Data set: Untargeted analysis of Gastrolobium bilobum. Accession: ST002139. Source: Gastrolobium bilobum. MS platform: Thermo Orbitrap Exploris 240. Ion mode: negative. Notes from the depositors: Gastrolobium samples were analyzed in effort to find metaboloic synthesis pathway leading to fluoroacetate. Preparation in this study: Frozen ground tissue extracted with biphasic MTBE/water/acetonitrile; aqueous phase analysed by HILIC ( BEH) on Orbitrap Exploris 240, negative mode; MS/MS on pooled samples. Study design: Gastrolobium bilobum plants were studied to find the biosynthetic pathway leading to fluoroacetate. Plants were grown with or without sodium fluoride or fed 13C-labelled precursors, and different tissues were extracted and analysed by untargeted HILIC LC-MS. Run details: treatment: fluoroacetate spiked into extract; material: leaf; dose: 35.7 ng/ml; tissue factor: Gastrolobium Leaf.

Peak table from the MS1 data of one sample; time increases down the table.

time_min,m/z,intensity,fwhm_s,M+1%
2.33,203.9368,7.3e4,2,-
2.34,316.8533,7.7e4,3,-
2.34,254.0154,8.8e4,2,-
2.34,360.8811,5.7e4,3,-
2.34,288.9545,5.4e4,2,-
2.34,173.1044,1.6e5,1,-
2.34,299.9192,9.6e4,3,-
2.34,376.0556,5.4e4,3,-
2.34,182.9741,5.1e4,4,-
2.34,87.0087,1.4e5,31,-
2.34,259.0435,4.9e4,1,-
2.35,212.9792,9.5e4,2,-
2.35,334.8700,4.8e4,2,-
2.35,132.8646,4.7e4,1,-
2.35,68.9959,9.0e4,2,-
2.35,226.9965,5.5e4,1,-
2.35,332.8694,5.3e4,3,-
2.35,266.8823,7.8e4,4,-
2.35,318.8538,5.1e4,2,-
2.35,268.8776,4.7e4,2,-
2.36,262.9117,5.5e4,2,-
2.36,200.8903,6.3e4,2,-
2.36,132.9352,5.6e4,1,-
2.36,98.9068,1.7e5,6,-
2.36,150.9345,1.2e5,1,-
2.36,488.7886,1.0e5,1,-
2.36,490.7851,1.0e5,1,-
2.36,346.8251,8.2e4,2,-
2.36,348.8208,8.2e4,2,-
2.36,150.9163,7.7e4,2,-
2.36,241.0119,5.2e4,1,-
2.37,340.8598,4.8e5,1,-
2.37,148.9188,3.7e5,1,-
2.37,342.8548,3.5e5,1,14
2.37,148.9390,2.3e5,1,-
2.37,338.8591,1.8e5,2,-
2.37,198.8948,1.6e5,3,-
2.37,130.9397,1.2e5,2,-
2.37,260.9162,1.1e5,4,-
2.37,104.9290,8.1e4,1,-
